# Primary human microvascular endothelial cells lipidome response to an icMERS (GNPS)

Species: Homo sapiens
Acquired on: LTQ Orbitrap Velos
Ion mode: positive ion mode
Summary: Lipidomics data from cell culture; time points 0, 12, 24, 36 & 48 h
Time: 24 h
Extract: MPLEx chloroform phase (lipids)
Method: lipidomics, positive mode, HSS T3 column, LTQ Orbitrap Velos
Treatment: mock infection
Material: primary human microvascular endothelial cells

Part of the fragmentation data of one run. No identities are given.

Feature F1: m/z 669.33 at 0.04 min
mz,intensity
277.2812,12
295.2292,74
339.9743,31
650.4122,7
651.3094,11
652.2903,100

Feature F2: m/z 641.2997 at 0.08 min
mz,intensity
249.2988,7
267.2660,80
275.9961,4
339.9642,30
341.0977,4
511.0635,6
583.1178,6
606.2950,4
622.4554,9
623.6893,34
624.3667,100

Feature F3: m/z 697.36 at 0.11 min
mz,intensity
305.3266,24
323.3083,100
339.2332,4
339.9693,33
406.4806,5
462.5293,4
677.7164,5
679.2763,19
680.3468,85

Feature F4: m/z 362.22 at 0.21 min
mz,intensity
78.9687,12
97.0665,20
98.9250,34
111.0165,10
113.1251,15
120.9299,10
122.9912,18
141.1356,13
181.2206,11
215.2478,9
232.1436,19
281.2368,11
285.1738,14
288.2375,10
299.1782,31
305.1256,9
317.2863,24
327.1045,15
331.3159,11
334.2627,12
344.1239,39
345.1479,100

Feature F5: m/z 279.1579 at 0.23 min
mz,intensity
148.9561,21
205.0572,100
243.1763,4
261.1169,18

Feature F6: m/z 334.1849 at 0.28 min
mz,intensity
98.9718,42
101.1024,49
111.1208,26
113.0812,43
127.1022,23
138.9776,17
157.0394,35
167.0572,21
169.0063,28
171.1562,25
203.2297,22
242.8250,16
257.2083,16
258.9326,27
267.1695,28
271.1156,23
272.8556,18
289.1203,53
298.2324,23
299.0310,44
316.1047,50
316.9323,100

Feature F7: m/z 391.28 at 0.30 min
mz,intensity
149.0069,95
167.0774,19
205.1152,4
260.9907,23
278.2657,7
279.1126,100
289.1555,6
299.6907,4
306.3593,4
307.2119,8
329.3758,4
331.2054,5
345.2010,13
346.2446,11
355.3375,5
360.8346,4
373.1992,11
374.0850,14

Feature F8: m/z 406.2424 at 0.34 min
mz,intensity
97.0807,10
99.0820,11
115.1328,11
123.1521,15
155.1523,21
157.0361,14
169.2093,11
219.2358,15
276.1091,100
293.3357,11
318.2292,10
325.2661,30
327.3387,10
332.2769,12
343.1340,51
358.8917,10
359.8893,9
361.0854,57
371.2643,15
388.3951,44
389.1885,45
391.2669,11

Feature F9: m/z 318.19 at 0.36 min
mz,intensity
97.0831,11
98.9971,16
101.1146,7
111.0948,10
113.0155,14
115.1207,13
125.0355,6
126.9576,9
137.1212,7
141.1244,7
157.1644,20
168.9073,7
179.1606,6
215.1107,13
227.1658,7
243.1915,10
255.1438,56
272.9951,56
283.2767,13
300.0615,20
301.1201,100
301.7347,8

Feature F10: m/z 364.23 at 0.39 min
mz,intensity
99.0997,15
115.0797,48
123.0817,35
125.0678,15
141.1569,13
165.0539,11
169.1536,49
173.1020,11
201.1599,12
232.2154,9
241.0157,16
243.1524,16
251.2140,35
259.1140,9
276.2664,12
283.2682,14
290.2365,13
301.1936,67
307.2049,10
319.0080,36
346.2429,100
347.2840,24

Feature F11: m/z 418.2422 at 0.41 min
mz,intensity
123.0500,35
127.1554,36
149.0787,19
167.1862,27
185.0047,33
271.2865,18
275.1451,55
288.2610,20
293.1637,48
295.1731,17
343.0870,24
356.2345,61
359.1929,20
363.0937,37
373.4266,33
374.2650,27
383.3003,29
384.2194,26
385.2949,19
401.2773,100
402.2513,73
403.8577,25

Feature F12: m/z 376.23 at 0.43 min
mz,intensity
97.0806,19
99.1063,23
109.1167,11
115.1005,12
155.0689,9
157.0492,22
169.0161,19
183.1024,10
209.2579,11
224.9850,8
273.0254,9
293.2920,36
295.2324,10
299.1593,8
302.0760,12
313.1548,56
316.1399,9
317.1773,10
331.1915,59
341.1630,40
358.2502,61
359.1984,100

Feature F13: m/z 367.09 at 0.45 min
mz,intensity
308.9991,100
340.0667,40
349.0504,13

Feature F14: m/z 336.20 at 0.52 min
mz,intensity
109.0639,13
131.0558,11
157.0641,11
187.1355,11
210.1488,12
215.1970,20
217.9301,16
234.1160,15
243.0183,21
246.2686,20
250.2027,16
262.3116,11
273.2299,30
276.9949,12
278.1220,29
284.8861,23
291.2544,36
294.1074,16
311.1276,20
317.3330,19
318.2573,100
319.1960,63

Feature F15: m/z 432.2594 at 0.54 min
mz,intensity
123.1164,11
141.1319,28
227.2126,11
274.2506,12
275.1492,31
285.0189,14
289.2716,20
293.0895,12
303.2428,12
313.1729,12
323.0850,11
335.1916,10
370.1960,21
373.1216,13
387.3463,12
388.2025,100
389.3108,17
390.2307,11
397.4162,16
398.2939,17
415.2287,61
416.2438,83

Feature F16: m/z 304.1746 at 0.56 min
mz,intensity
85.1188,4
97.1233,11
99.1290,13
101.0938,5
111.0418,14
113.0976,5
123.1210,7
137.0993,6
139.1413,7
151.1704,12
169.0730,7
174.2146,5
183.1332,8
193.1415,5
227.0757,5
228.9450,4
241.0511,31
258.0977,7
259.0524,9
268.9457,16
286.0591,39
287.0883,100

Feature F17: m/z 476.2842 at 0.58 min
mz,intensity
102.0952,26
289.2183,16
303.2180,18
305.2092,13
345.8156,16
347.2953,26
375.1453,13
379.2570,24
389.1611,11
400.3081,12
405.1330,12
414.2063,16
415.2128,19
417.0447,15
419.3213,24
421.2980,12
432.1137,16
433.0769,20
441.0497,12
441.8807,22
459.0977,100
460.2309,73

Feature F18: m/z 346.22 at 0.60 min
mz,intensity
101.0919,11
111.0266,11
113.0954,7
157.0672,8
171.0819,10
201.0630,8
211.1271,5
216.2069,20
219.0714,10
225.0989,7
243.2690,5
251.1839,5
256.9946,5
269.1757,14
272.2307,10
283.1789,18
284.1248,5
295.1588,11
301.1394,44
311.2048,5
328.3565,23
329.2051,100

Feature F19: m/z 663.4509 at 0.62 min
mz,intensity
439.2028,12
495.2644,100
551.3273,73
607.3898,21

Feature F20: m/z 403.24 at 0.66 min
mz,intensity
208.0447,16
213.2146,18
225.1629,19
254.8702,16
265.1111,22
269.0779,15
283.2130,29
305.0617,18
326.3286,14
329.1186,37
343.1011,23
343.9631,14
357.2101,32
358.1182,27
358.9950,41
361.1350,15
367.4510,18
368.3059,25
384.7099,41
385.3752,100
386.3349,71
389.0161,16

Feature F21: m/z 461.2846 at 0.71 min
mz,intensity
155.1959,15
195.2520,16
265.1490,12
269.2608,10
283.2495,12
289.1947,34
300.3304,16
303.1683,27
307.1325,28
339.0801,15
364.2177,15
383.1677,11
398.2708,14
405.4755,14
416.2689,49
417.4111,20
425.2110,11
426.2690,16
427.2599,10
443.2285,100
444.2345,84
445.2575,13

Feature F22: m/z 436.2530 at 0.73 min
mz,intensity
97.1010,17
99.1113,28
101.1265,16
111.1468,14
115.1416,28
123.0748,16
137.1293,14
157.0372,22
171.0935,25
183.1009,16
292.9963,15
306.1621,17
325.0762,19
355.3091,19
376.2946,15
377.1109,26
391.1738,84
392.2055,14
401.2882,21
408.1894,14
418.2289,84
419.2448,100

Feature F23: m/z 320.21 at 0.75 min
mz,intensity
80.9269,12
97.0950,24
99.0393,28
101.0219,14
113.0770,12
115.1096,13
127.1152,10
139.1537,10
157.1895,25
159.1931,16
190.2114,10
215.0300,18
227.2071,18
235.2838,13
241.1924,16
257.2177,16
275.1463,42
282.2798,16
284.1668,10
285.3064,41
302.3080,60
303.1542,100

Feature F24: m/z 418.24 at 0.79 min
mz,intensity
99.1137,20
111.1392,22
113.0806,8
115.1063,7
123.1514,12
157.1162,21
164.9197,9
167.1732,9
169.0766,10
171.0758,12
215.2626,8
321.0127,8
337.3698,19
341.2719,9
343.3515,8
355.1409,35
360.9188,8
373.2466,33
375.0551,11
383.2810,47
400.1783,39
401.1530,100

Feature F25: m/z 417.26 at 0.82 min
mz,intensity
123.1243,21
239.0480,11
241.1122,11
254.9671,11
273.1523,11
285.1120,17
324.9624,17
327.0141,21
329.1536,25
331.1767,11
340.2831,13
343.2283,12
354.2979,19
359.0966,21
366.2836,11
372.0370,39
372.9101,23
381.3508,22
382.2601,12
399.1674,100
400.1655,74
400.8249,11

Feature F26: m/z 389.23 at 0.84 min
mz,intensity
127.0232,9
178.0146,10
197.9709,12
201.1194,10
227.0117,10
245.2894,14
248.2185,18
249.2382,12
271.1747,9
273.2852,10
291.0946,25
308.2525,15
312.9409,11
326.3511,33
327.3107,11
331.0660,24
332.2122,12
343.1138,13
344.2304,39
345.9753,8
371.1526,100
372.2042,73

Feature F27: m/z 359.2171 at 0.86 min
mz,intensity
127.1124,16
170.1548,26
174.0762,23
195.0695,18
218.9073,26
249.3069,13
251.0917,19
255.1270,22
255.9830,28
267.2099,16
271.2744,15
285.3108,23
295.8752,14
297.0429,24
312.1908,24
313.1207,55
314.2217,47
314.9983,15
318.6965,14
324.3380,25
341.0913,89
342.2581,100

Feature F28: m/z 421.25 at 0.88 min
mz,intensity
154.9978,14
214.0365,9
266.1953,10
289.1570,12
290.3509,9
315.1560,14
318.1147,8
319.2355,9
321.1099,14
323.0664,24
345.3011,13
347.2243,9
358.1515,14
358.9738,12
360.7600,17
363.4013,9
375.1336,9
376.4536,96
377.4255,11
394.9193,10
403.2240,100
404.2113,45

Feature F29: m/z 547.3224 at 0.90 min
mz,intensity
245.2302,14
301.1611,14
303.2923,15
406.1889,33
417.1751,14
445.0754,17
447.0671,18
449.1200,18
450.0010,15
459.0223,14
473.2480,14
486.7261,54
487.5077,26
491.5436,21
502.3650,14
503.2263,23
512.4077,41
517.0111,17
518.2222,38
529.1481,100
530.2125,61
531.9771,22

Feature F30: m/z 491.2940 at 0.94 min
mz,intensity
181.1676,10
207.1980,18
255.2923,11
341.2883,17
343.2086,10
361.2608,23
394.0235,10
401.0024,11
403.2125,25
409.8402,12
416.6667,10
421.0393,14
428.8960,11
431.2188,19
435.4319,19
438.4884,10
445.2235,18
446.2688,11
447.2240,12
456.2272,21
473.2720,100
474.3071,62

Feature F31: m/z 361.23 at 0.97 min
mz,intensity
123.0891,28
127.1052,21
139.1015,17
155.0506,24
181.1583,13
209.1139,12
227.1205,13
231.2742,22
233.2313,13
257.0685,13
259.2297,13
263.9688,12
281.3103,14
300.0533,12
300.9446,51
304.3422,18
305.1567,20
316.1579,25
317.7104,14
325.3332,28
343.3204,100
344.2906,58

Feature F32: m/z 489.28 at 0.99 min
mz,intensity
159.0329,21
224.8771,38
255.2333,29
285.1652,22
301.0429,31
313.1140,17
334.9705,17
359.2579,19
369.2213,16
387.2711,19
401.2669,29
403.1084,25
413.4579,17
415.2404,45
431.3843,18
433.3602,41
442.2773,23
444.2330,20
445.1137,35
454.1641,74
471.1708,100
472.1957,36

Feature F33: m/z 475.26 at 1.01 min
mz,intensity
195.2237,14
271.1808,9
327.2483,15
329.0152,16
345.2647,11
349.3084,9
388.0344,9
394.2807,15
401.4543,14
410.0870,8
412.2889,11
414.9804,40
417.6671,13
419.2349,90
422.2741,14
426.9273,9
430.3666,33
431.8641,14
439.3711,19
440.3773,13
457.0843,100
458.2836,66

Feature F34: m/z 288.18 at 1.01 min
mz,intensity
106.0858,100
168.9832,4
227.2001,50

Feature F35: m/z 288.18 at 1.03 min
mz,intensity
88.0574,14
111.1417,11
123.1673,28
125.1339,8
129.1052,6
151.0981,4
153.1827,15
179.0459,5
184.1431,6
193.1664,7
211.1302,8
215.8459,5
227.2176,24
243.0972,11
246.1777,5
253.2581,24
270.2971,40
271.2159,100

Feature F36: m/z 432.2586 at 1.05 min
mz,intensity
111.1120,10
112.9922,15
141.1288,8
155.1650,6
157.0560,7
169.1195,8
171.1430,6
243.0773,9
257.1011,6
302.2639,21
322.9310,6
327.1856,7
341.3856,6
344.1219,7
351.2620,9
355.2181,7
369.3329,13
372.8929,11
387.2029,10
397.2385,30
414.2772,26
415.2254,100

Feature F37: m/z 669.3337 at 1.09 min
mz,intensity
277.3011,5
293.2162,6
295.2856,60
310.0797,6
313.3752,4
340.0651,34
468.9961,4
483.1294,5
495.4469,7
537.4503,7
539.4064,5
549.1298,5
565.0661,6
609.2350,5
625.1232,5
650.8110,22
652.1812,100

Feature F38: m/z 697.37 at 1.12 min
mz,intensity
249.1431,8
305.3760,18
309.0002,10
323.3358,76
340.0634,31
423.4527,10
437.0972,9
509.2494,11
512.4958,7
525.0762,8
549.2324,9
557.2851,9
567.5624,11
576.0251,7
608.4373,7
609.3387,10
611.4181,8
624.9681,10
634.2060,16
653.0320,23
678.9316,23
680.2569,100

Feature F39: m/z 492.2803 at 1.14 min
mz,intensity
158.1781,9
227.2337,9
285.1115,9
289.3120,15
319.1834,18
322.9728,14
335.1462,29
362.9299,13
377.2060,9
389.4173,18
395.1446,13
403.2226,15
405.2512,19
431.7921,14
433.2694,30
434.2256,10
435.1422,11
439.0651,15
449.1614,11
450.0345,17
458.5559,9
475.3779,100

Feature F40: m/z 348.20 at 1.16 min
mz,intensity
96.9819,16
99.1324,10
113.0200,10
123.0890,9
141.1199,6
174.0337,5
185.0827,8
203.1239,7
220.2717,8
236.2122,7
258.1900,5
261.2233,5
263.0688,5
265.1609,5
285.0305,21
290.7036,13
303.2964,11
312.0018,10
313.1280,24
322.9100,7
331.1976,100
332.1073,8

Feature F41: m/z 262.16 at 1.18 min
mz,intensity
97.0932,9
111.0493,5
115.0332,4
127.0494,7
151.0107,7
165.0636,11
200.1978,8
215.2534,5
217.1313,9
221.1181,4
227.0959,37
235.2115,6
244.1123,11
245.1168,100

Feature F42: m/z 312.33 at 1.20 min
mz,intensity
135.9399,31
139.0648,21
149.1385,25
150.1153,25
165.1705,27
183.1539,100
191.2336,34
213.1952,36
238.2693,47
239.2850,40
252.2062,46
253.0416,47
255.3137,27
264.8806,22
267.2099,68
267.8614,25
276.2760,68
277.1879,50
281.3115,25
284.3172,52
295.2275,89
295.9070,36

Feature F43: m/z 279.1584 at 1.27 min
mz,intensity
149.0981,19
167.0428,4
205.0679,100
261.2335,30

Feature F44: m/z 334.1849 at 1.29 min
mz,intensity
97.0686,33
99.0860,31
109.0874,15
111.0914,16
113.1012,33
115.1354,38
139.1344,12
149.1510,31
167.0485,17
169.1718,31
171.1575,16
187.1432,17
194.2118,15
204.0951,12
213.2174,24
217.1648,30
255.1990,14
271.2576,29
289.0160,16
299.1294,31
316.3013,43
317.2220,100

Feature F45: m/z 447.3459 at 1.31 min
mz,intensity
85.0680,41
99.1320,15
141.1233,81
149.0152,6
167.1857,4
288.2066,12
289.1372,100
307.2131,34
385.0264,4
428.8216,7
430.2475,11
431.2112,18

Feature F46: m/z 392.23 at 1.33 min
mz,intensity
99.0704,15
111.1075,13
113.0540,56
114.1297,13
123.0976,24
127.1699,11
141.0115,18
148.9217,48
150.0985,29
157.0745,19
167.2031,23
255.1878,15
262.2934,34
279.1935,22
280.2135,45
304.3717,12
329.2301,33
341.2570,16
350.3695,15
357.0751,34
374.2630,100
375.2200,85

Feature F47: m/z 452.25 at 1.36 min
mz,intensity
113.1268,14
141.1062,17
156.1367,15
157.1335,11
247.1162,21
287.1620,19
292.2465,15
328.3429,12
354.1797,13
365.2377,13
367.0441,14
377.2418,19
384.2146,15
392.3172,19
394.1138,25
394.9417,29
407.4046,18
409.1421,16
410.9649,34
417.1358,15
434.1943,100
435.1832,45

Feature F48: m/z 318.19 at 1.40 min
mz,intensity
115.1169,5
123.1280,7
125.0246,7
127.0787,11
153.0775,7
155.1067,5
157.0572,30
169.1056,7
179.1360,5
243.1999,6
255.1533,10
273.0808,17
283.2309,12
301.1399,100

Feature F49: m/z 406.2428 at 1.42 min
mz,intensity
97.0701,9
111.0487,10
113.1216,12
124.9167,13
155.1609,18
169.1093,15
189.1939,11
199.1518,10
276.2123,24
284.9606,14
305.1852,11
319.0324,10
322.8481,16
325.1700,18
339.2007,10
343.1740,42
362.0378,17
365.0215,10
369.4349,13
371.2653,23
388.0706,49
389.1044,100

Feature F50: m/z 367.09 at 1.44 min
mz,intensity
153.0940,6
207.1826,6
267.0651,4
279.1369,4
307.1522,11
308.3306,8
308.9870,100
321.2507,4
325.1945,6
340.1277,43
349.1404,42
350.1461,6

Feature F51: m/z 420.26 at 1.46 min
mz,intensity
95.1289,18
99.0793,20
111.0824,13
113.0840,10
123.0852,18
139.0549,16
157.1431,12
171.1437,12
179.0962,14
290.1492,10
323.1545,16
332.1622,13
343.2016,18
359.2270,16
360.1150,11
361.2283,11
362.2550,10
375.2878,28
384.4584,13
385.2455,44
402.3835,46
403.1854,100

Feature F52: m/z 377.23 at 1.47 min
mz,intensity
145.9868,79
359.2419,100

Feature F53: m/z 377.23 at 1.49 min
mz,intensity
99.0629,26
121.0665,10
156.1395,9
157.1620,8
167.1380,11
197.1089,9
213.1322,13
216.2743,9
229.0991,10
241.2234,10
247.0913,15
257.1512,12
279.0152,11
287.8803,14
314.2836,18
315.1433,11
317.1151,30
318.9703,22
331.3210,25
341.1612,27
359.1409,100
360.1950,74

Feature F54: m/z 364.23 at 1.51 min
mz,intensity
97.1217,10
99.0843,20
115.1109,11
123.1545,12
127.1162,14
141.1424,13
144.9737,9
155.0453,11
157.1422,12
173.0679,9
191.0745,10
234.2363,14
244.2988,23
250.9590,12
266.1469,16
267.0323,13
277.1560,10
305.8234,11
319.2942,22
322.2101,10
346.3456,100
347.2447,44

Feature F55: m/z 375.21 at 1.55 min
mz,intensity
163.1749,19
181.2119,15
183.9199,16
205.0701,13
245.1879,15
247.0201,12
249.2547,18
270.2599,18
276.9423,16
293.1998,32
303.0507,17
304.9266,10
312.0768,20
313.2747,21
317.1076,15
330.2667,10
331.1942,29
339.0165,22
347.4280,20
357.3619,98
358.3689,100
375.2072,19

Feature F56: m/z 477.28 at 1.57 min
mz,intensity
137.1625,27
193.1938,19
198.2542,21
231.9971,20
289.1310,22
323.1619,21
357.2210,32
389.3394,17
403.3785,17
405.2491,16
414.4462,27
417.2161,58
419.2119,36
421.4704,31
432.6677,32
433.4072,22
434.2534,16
441.1472,18
442.2874,17
458.6675,20
459.3987,85
460.2233,100

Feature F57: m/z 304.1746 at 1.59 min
mz,intensity
113.0396,7
115.1481,5
157.1707,6
206.2560,4
241.0714,9
247.0543,5
259.1814,7
262.7524,6
265.0949,5
268.9388,16
286.2873,28
287.2202,100
288.2662,4

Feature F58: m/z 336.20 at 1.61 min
mz,intensity
97.1015,59
101.1287,25
134.1685,21
141.0981,27
157.1454,14
158.1296,12
169.0771,30
199.0496,17
206.1310,35
212.1603,16
215.0505,15
243.1892,31
249.1605,44
269.2116,23
276.3122,39
280.3043,18
283.1213,30
291.1989,37
293.2470,20
295.7913,14
301.1924,23
319.2081,100

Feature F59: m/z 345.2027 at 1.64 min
mz,intensity
97.1251,6
123.0917,7
125.1639,8
137.1621,5
165.2002,5
169.2000,15
182.9712,6
193.0897,7
216.2715,11
225.2262,5
258.3248,8
272.1053,7
283.1780,13
288.2449,9
291.1490,5
293.1982,5
295.2827,14
301.3058,40
304.3649,5
311.2465,6
318.3353,12
329.2154,100

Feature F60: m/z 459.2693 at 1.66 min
mz,intensity
182.0472,13
197.1393,19
209.1509,11
253.2149,13
255.2149,22
269.1544,31
299.1086,13
319.1745,11
360.9977,19
367.2020,15
371.1312,31
377.2498,11
385.1804,17
387.0534,21
397.2768,14
399.0475,13
403.2615,84
413.2189,17
414.3558,29
425.1981,16
441.1566,80
442.2303,100

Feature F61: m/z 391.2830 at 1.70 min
mz,intensity
71.0691,14
113.1471,24
148.9754,100
167.0315,24
261.0838,14
279.0905,59
347.2216,9
373.2619,17
374.2803,13

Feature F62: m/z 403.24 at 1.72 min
mz,intensity
123.0038,19
205.1263,17
271.0469,24
282.9852,24
285.1515,9
287.1759,15
289.3515,13
313.1082,8
319.8363,18
322.2730,12
331.1539,11
340.2895,20
341.2180,15
342.9440,27
345.3236,10
347.1275,11
357.2505,18
358.2664,19
359.1643,35
375.1041,10
385.1154,100
386.1905,52

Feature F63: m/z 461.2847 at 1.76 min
mz,intensity
83.0799,19
114.0951,19
195.2045,15
289.2208,33
303.2055,61
307.1385,33
321.2729,25
331.3725,35
335.8230,28
343.2945,17
344.2178,16
377.0636,23
387.0786,24
401.0654,21
403.1757,35
415.3976,24
416.3558,56
425.2002,16
426.0297,16
434.8208,26
443.2994,61
444.2755,100
